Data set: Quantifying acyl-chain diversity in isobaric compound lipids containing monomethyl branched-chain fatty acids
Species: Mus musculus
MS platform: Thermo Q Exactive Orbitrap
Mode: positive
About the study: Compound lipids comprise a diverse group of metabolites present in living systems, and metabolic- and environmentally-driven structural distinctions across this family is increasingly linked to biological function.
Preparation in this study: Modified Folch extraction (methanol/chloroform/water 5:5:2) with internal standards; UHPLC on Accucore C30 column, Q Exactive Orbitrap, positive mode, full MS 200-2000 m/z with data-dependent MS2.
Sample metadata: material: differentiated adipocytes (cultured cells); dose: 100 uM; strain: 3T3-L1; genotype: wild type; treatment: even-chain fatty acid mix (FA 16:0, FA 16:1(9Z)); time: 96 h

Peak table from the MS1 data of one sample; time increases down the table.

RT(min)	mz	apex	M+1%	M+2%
2.88	544.405	7.6e5	-	-
2.88	572.921	7.0e5	-	-
2.88	885.630	6.0e5	128	-
2.88	464.369	6.0e5	-	-
2.88	596.431	5.6e5	103	-
2.88	433.276	4.9e5	-	-
2.88	1010.718	4.7e5	-	-
2.88	562.409	4.4e5	-	-
2.88	311.182	4.1e5	-	-
2.88	514.357	3.7e5	-	-
2.88	509.373	3.7e5	-	-
2.90	373.219	2.9e6	-	-
2.90	703.507	2.1e6	75	-
2.90	652.473	1.6e6	-	-
2.90	732.523	1.1e6	112	-
2.90	432.237	9.8e5	-	-
2.90	387.180	9.2e5	-	-
2.90	543.061	8.0e5	-	-
2.90	664.476	6.0e5	94	-
2.90	228.196	5.2e5	-	-
2.90	450.357	3.3e5	-	-
2.90	377.262	3.2e5	-	-
2.90	337.258	3.2e5	-	-
2.91	783.562	1.1e6	96	-
2.91	521.384	5.4e5	71	-
2.91	259.124	3.4e5	-	-
2.93	463.364	1.6e6	-	-
2.93	813.085	4.9e5	-	-
2.93	352.182	4.4e5	-	-
2.93	562.743	4.2e5	-	-
2.93	401.250	4.2e5	-	-
2.93	937.166	3.5e5	-	-
2.93	615.779	3.4e5	126	-
2.93	547.733	3.2e5	-	-
2.94	616.463	2.2e6	32	-
2.94	376.259	1.4e6	-	-
2.94	601.439	1.4e6	53	-
2.94	681.494	1.3e6	80	-
2.94	274.274	1.2e6	-	-
2.94	652.975	1.1e6	-	-
2.94	393.285	9.4e5	27	-
2.94	398.311	8.7e5	-	-
2.94	834.596	8.1e5	-	-
2.94	777.542	4.9e5	-	-
2.94	492.363	4.8e5	-	-
2.94	581.756	3.9e5	105	-
2.94	323.242	3.8e5	-	-
2.94	279.216	3.5e5	-	-
2.96	674.507	1.5e6	-	-
2.96	630.460	1.2e6	57	-
2.96	761.549	9.3e5	77	-
2.96	550.405	7.1e5	63	-
2.96	354.284	5.1e5	-	-
2.96	357.224	4.4e5	-	-
2.96	864.119	4.0e5	-	-
2.97	436.342	3.3e6	28	-
2.99	710.515	9.4e5	76	-
2.99	579.426	7.4e5	48	-
2.99	296.258	4.7e5	-	-
2.99	460.268	4.0e5	-	-
3.00	608.447	4.8e5	68	-
3.00	739.537	4.1e5	80	-
3.01	820.738	1.6e6	-	-
3.01	848.769	1.4e6	-	-
3.01	822.753	1.3e6	-	-
3.01	850.784	1.1e6	-	-
3.01	654.421	7.3e5	-	-
3.01	659.481	7.1e5	79	-
3.01	456.352	6.9e5	26	-
3.01	675.509	5.2e5	-	-
3.01	790.590	5.2e5	-	-
3.01	412.326	4.8e5	-	-
3.01	499.371	3.6e5	-	-
3.03	288.289	1.5e6	20	-
3.03	732.550	8.8e5	39	-
3.03	378.321	4.6e5	-	-
3.03	528.391	3.7e5	-	-
3.03	514.395	3.6e5	-	-
3.06	334.295	6.6e5	20	-
3.06	557.413	3.3e5	67	-
3.07	432.250	9.4e5	23	-
3.07	688.502	3.5e5	89	-
3.09	387.192	5.8e5	-	-
3.13	338.266	4.8e5	21	-
3.15	298.274	4.5e5	21	-
3.15	361.342	3.9e5	21	-
3.16	290.268	3.6e5	-	-
3.21	452.321	4.0e5	-	-
3.21	674.483	3.7e5	-	-
3.21	624.410	4.1e5	-	-
3.22	361.314	6.0e5	13	-
3.23	316.284	4.2e5	-	-
3.23	297.242	3.3e5	-	-
3.23	360.310	2.7e6	-	-
3.25	332.279	3.4e5	-	-
3.29	337.234	5.1e5	22	-
3.32	293.208	6.6e5	-	-
3.37	732.554	4.8e5	40	-
3.37	760.585	3.2e5	48	-
3.42	732.554	3.5e5	39	-
3.45	388.211	1.6e6	25	-
3.45	365.135	3.2e5	-	-
3.68	358.201	6.4e5	-	-
3.71	313.143	3.3e5	-	-
3.76	399.250	1.7e6	20	-
3.86	267.172	5.4e5	-	-
4.39	279.093	4.3e5	18	-
4.48	516.306	3.5e5	-	-
4.60	279.093	6.4e5	17	-
4.61	732.554	1.3e6	44	24
4.61	760.584	8.5e5	46	13
4.61	758.569	5.4e5	46	-
4.80	452.277	3.5e5	24	-
4.88	544.340	8.2e5	31	-
5.01	520.340	6.4e5	-	-
5.05	330.336	1.6e6	-	-
5.08	331.340	3.4e5	-	-
5.16	298.274	9.3e5	19	-
5.16	343.331	8.9e5	-	-
5.16	280.263	7.9e5	17	-
5.60	508.340	9.9e5	-	-
5.63	530.288	4.2e5	30	-
5.84	732.553	7.5e5	42	23
5.84	760.585	4.8e5	43	13
6.18	551.445	3.8e5	-	-
6.20	345.194	1.6e6	18	-
6.21	283.224	2.3e6	16	1
6.23	413.182	4.5e5	-	-
6.69	346.331	6.9e5	-	-
7.06	523.358	7.1e5	19	-
7.10	522.355	2.4e6	-	-
7.14	361.365	3.5e5	-	-
7.19	360.362	1.3e6	-	-
7.27	496.339	2.3e6	26	-
7.52	272.258	7.7e5	16	-
7.76	529.399	3.7e5	31	-
7.82	682.363	3.4e6	38	-
7.86	637.305	1.4e6	37	-
7.87	654.331	1.0e6	37	8
7.89	724.409	5.3e5	45	-
7.89	738.425	5.2e5	-	-
8.01	448.363	7.3e5	28	3
8.07	420.331	8.2e5	-	-
8.79	388.341	4.1e5	-	-
8.80	241.179	1.1e6	-	-
8.80	260.193	8.9e5	9	-
8.80	374.326	7.6e5	-	-
8.82	346.294	1.1e6	-	-
8.83	353.208	4.2e5	-	-
8.84	332.279	1.4e6	-	-
8.84	301.237	1.3e6	19	-
9.31	510.355	3.9e5	-	-
9.38	438.297	7.0e5	-	-
9.57	666.434	7.2e5	-	-
10.08	732.553	4.2e5	47	25
10.08	760.584	3.7e5	46	11
10.41	732.553	3.4e5	43	-
10.70	375.366	5.8e5	13	-
10.74	374.362	2.4e6	-	-
10.93	650.439	3.4e5	-	-
11.25	354.336	3.2e5	23	-
11.32	848.769	3.2e5	56	-
11.32	820.738	3.2e5	52	-
11.45	524.371	3.1e6	30	-
11.45	546.399	4.1e5	31	-
11.63	382.440	5.8e5	27	-
11.74	848.769	3.5e5	61	-
12.00	482.323	6.7e5	-	-
12.49	848.769	3.3e5	57	-
12.49	820.738	3.3e5	53	-
12.50	368.424	5.1e5	-	-
12.50	431.384	8.2e5	-	-
12.53	343.284	3.9e5	-	-
12.55	406.252	3.9e5	-	-
12.59	820.738	5.9e5	55	-
12.59	848.769	5.1e5	58	-
12.59	822.753	4.6e5	53	-
12.59	850.784	3.7e5	50	23
12.75	820.738	5.6e5	51	-
12.75	848.769	5.2e5	56	-
12.75	822.753	4.2e5	54	-
12.75	850.784	3.7e5	47	-
12.78	820.737	9.2e5	55	-
12.78	848.769	8.7e5	57	-
12.78	822.752	7.5e5	57	-
12.78	850.783	5.9e5	49	27
12.78	846.753	4.7e5	59	-
12.78	818.722	3.7e5	60	-
12.93	820.738	5.5e5	55	-
12.93	848.769	5.2e5	57	-
12.93	822.753	4.9e5	48	-
12.93	850.784	3.3e5	53	-
13.08	820.738	7.2e5	57	-
13.08	848.769	6.8e5	55	-
13.08	822.753	6.0e5	57	-
13.08	850.784	5.0e5	48	27
13.08	846.754	3.7e5	57	-
13.11	820.738	4.6e5	58	-
13.11	848.769	4.6e5	65	-
13.11	822.753	4.0e5	51	-
